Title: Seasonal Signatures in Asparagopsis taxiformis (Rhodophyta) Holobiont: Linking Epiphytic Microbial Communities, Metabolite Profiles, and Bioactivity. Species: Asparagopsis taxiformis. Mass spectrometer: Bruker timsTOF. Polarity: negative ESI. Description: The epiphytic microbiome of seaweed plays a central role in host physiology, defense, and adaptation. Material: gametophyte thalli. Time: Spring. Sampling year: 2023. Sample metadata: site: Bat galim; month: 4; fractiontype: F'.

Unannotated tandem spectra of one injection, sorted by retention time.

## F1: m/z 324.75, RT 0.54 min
m/z	Abund (%)
125.02	6
126.91	100
139.08	6
153.02	8
154.10	6
158.84	7
165.98	6
170.85	6
172.84	11
174.84	13
182.82	9
184.82	14
216.83	8
216.84	9
218.83	10
220.91	7
226.84	14
228.83	28
230.83	13
242.84	5
263.83	9

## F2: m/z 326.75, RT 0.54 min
m/z	Abund (%)
123.01	26
123.04	19
126.91	100
157.02	25
220.83	23
230.83	25

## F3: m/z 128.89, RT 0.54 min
m/z	Abund (%)
126.91	100

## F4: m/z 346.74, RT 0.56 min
m/z	Abund (%)
126.90	100
142.91	35
144.91	13
162.92	6
172.84	7
180.83	22
182.83	19
184.82	7
186.90	28
188.90	18
190.92	5
222.82	5
222.84	21
224.84	24
237.83	12
239.82	29
241.82	8
262.84	15
264.84	18
265.82	70
266.83	48
267.82	97
268.83	19
269.82	18
272.90	5
344.74	15
346.74	43
346.78	8

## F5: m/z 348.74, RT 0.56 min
m/z	Abund (%)
126.91	26
142.91	99
144.91	62
174.84	10
182.83	15
186.90	25
188.90	24
218.83	10
222.84	14
224.84	74
239.83	57
241.82	20
266.83	16
267.82	100
268.83	30
269.82	32
348.74	21

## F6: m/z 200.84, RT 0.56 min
m/z	Abund (%)
118.91	100

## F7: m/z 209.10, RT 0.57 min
m/z	Abund (%)
126.91	62
153.03	100
209.09	21

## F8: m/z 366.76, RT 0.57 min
m/z	Abund (%)
126.91	39
170.84	66
172.84	100
182.83	58
184.82	27
206.91	25

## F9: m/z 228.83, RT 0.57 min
m/z	Abund (%)
126.90	100
228.81	67
228.83	89

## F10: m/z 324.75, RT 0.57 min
m/z	Abund (%)
126.91	100
228.83	14

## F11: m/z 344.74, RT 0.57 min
m/z	Abund (%)
126.91	100
142.91	14
180.83	9
182.83	19
184.82	6
186.90	11
222.84	5
228.81	5
237.83	10
239.83	7
244.83	5
260.84	8
261.84	4
262.84	31
264.84	20
265.82	52
266.83	7
267.82	46
268.83	8
344.73	8
344.74	13

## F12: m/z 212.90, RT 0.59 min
m/z	Abund (%)
170.84	100

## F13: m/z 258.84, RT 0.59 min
m/z	Abund (%)
120.91	100
258.85	65

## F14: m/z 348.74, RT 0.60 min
m/z	Abund (%)
126.91	24
142.91	35
144.91	68
182.82	14
182.83	12
184.82	15
186.90	27
188.90	38
222.84	12
224.84	19
228.09	17
239.82	72
241.82	43
267.82	100
268.83	27
269.82	45
270.82	11
303.08	13
348.74	14

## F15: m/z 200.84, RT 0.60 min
m/z	Abund (%)
118.91	100

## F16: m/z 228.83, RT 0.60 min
m/z	Abund (%)
114.87	46
126.91	100

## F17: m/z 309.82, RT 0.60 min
m/z	Abund (%)
126.90	100
134.01	13
170.84	16
174.84	17
230.83	17

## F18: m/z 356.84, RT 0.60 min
m/z	Abund (%)
126.91	100
170.85	33
250.76	56

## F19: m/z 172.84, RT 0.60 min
m/z	Abund (%)
128.89	49
136.94	18
172.84	100

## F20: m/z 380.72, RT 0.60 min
m/z	Abund (%)
126.91	100
380.72	11

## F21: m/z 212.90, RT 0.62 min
m/z	Abund (%)
170.84	100

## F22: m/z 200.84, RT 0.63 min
m/z	Abund (%)
118.91	100

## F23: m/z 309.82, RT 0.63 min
m/z	Abund (%)
126.91	100
172.84	69
174.84	35
180.00	25
230.83	26

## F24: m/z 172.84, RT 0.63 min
m/z	Abund (%)
128.89	100
172.84	94

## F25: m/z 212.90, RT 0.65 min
m/z	Abund (%)
170.84	100

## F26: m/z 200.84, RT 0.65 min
m/z	Abund (%)
118.91	100

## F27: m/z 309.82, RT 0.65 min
m/z	Abund (%)
123.01	21
126.90	100
181.00	17

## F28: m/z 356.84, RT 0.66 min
m/z	Abund (%)
250.75	100

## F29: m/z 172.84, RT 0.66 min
m/z	Abund (%)
128.89	100
172.84	99

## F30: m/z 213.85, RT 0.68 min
m/z	Abund (%)
170.85	100

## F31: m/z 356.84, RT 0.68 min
m/z	Abund (%)
126.91	100
136.99	61
250.75	51

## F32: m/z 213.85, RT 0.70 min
m/z	Abund (%)
170.85	100

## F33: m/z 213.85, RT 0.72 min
m/z	Abund (%)
170.84	100

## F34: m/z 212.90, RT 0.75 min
m/z	Abund (%)
170.84	100
212.90	54

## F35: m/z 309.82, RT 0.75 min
m/z	Abund (%)
126.91	100

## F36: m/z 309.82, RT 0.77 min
m/z	Abund (%)
126.91	100
250.92	16

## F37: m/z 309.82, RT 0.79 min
m/z	Abund (%)
126.90	100

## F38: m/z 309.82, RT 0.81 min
m/z	Abund (%)
126.91	100

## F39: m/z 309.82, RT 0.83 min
m/z	Abund (%)
126.90	100

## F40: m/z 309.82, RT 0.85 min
m/z	Abund (%)
126.91	100
250.92	7
252.88	7

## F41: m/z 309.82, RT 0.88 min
m/z	Abund (%)
125.02	11
126.91	100

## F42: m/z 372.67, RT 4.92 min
m/z	Abund (%)
160.84	100

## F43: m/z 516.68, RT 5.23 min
m/z	Abund (%)
126.91	100
180.83	38
334.83	38
360.82	34

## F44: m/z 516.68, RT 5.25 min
m/z	Abund (%)
107.01	56
126.91	100
180.83	54
190.92	61

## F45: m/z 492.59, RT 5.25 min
m/z	Abund (%)
126.91	100

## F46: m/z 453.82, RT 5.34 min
m/z	Abund (%)
126.91	42
160.84	53
162.84	100
172.84	35
174.84	22
374.67	27

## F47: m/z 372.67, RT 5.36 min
m/z	Abund (%)
149.06	9
158.85	40
160.84	100
162.84	46
249.05	9

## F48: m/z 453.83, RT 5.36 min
m/z	Abund (%)
126.91	59
160.84	100
162.84	51
174.84	23
288.89	22
291.96	26

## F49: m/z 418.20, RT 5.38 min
m/z	Abund (%)
163.09	39
334.90	27
418.20	100

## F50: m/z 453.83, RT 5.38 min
m/z	Abund (%)
126.91	58
160.84	100
162.84	28
162.84	47
172.84	40
218.83	35
291.98	29

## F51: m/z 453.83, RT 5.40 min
m/z	Abund (%)
126.91	93
160.84	67
162.84	100
165.98	26
172.84	28
174.84	47
179.99	54
216.83	27
291.97	40
374.67	47
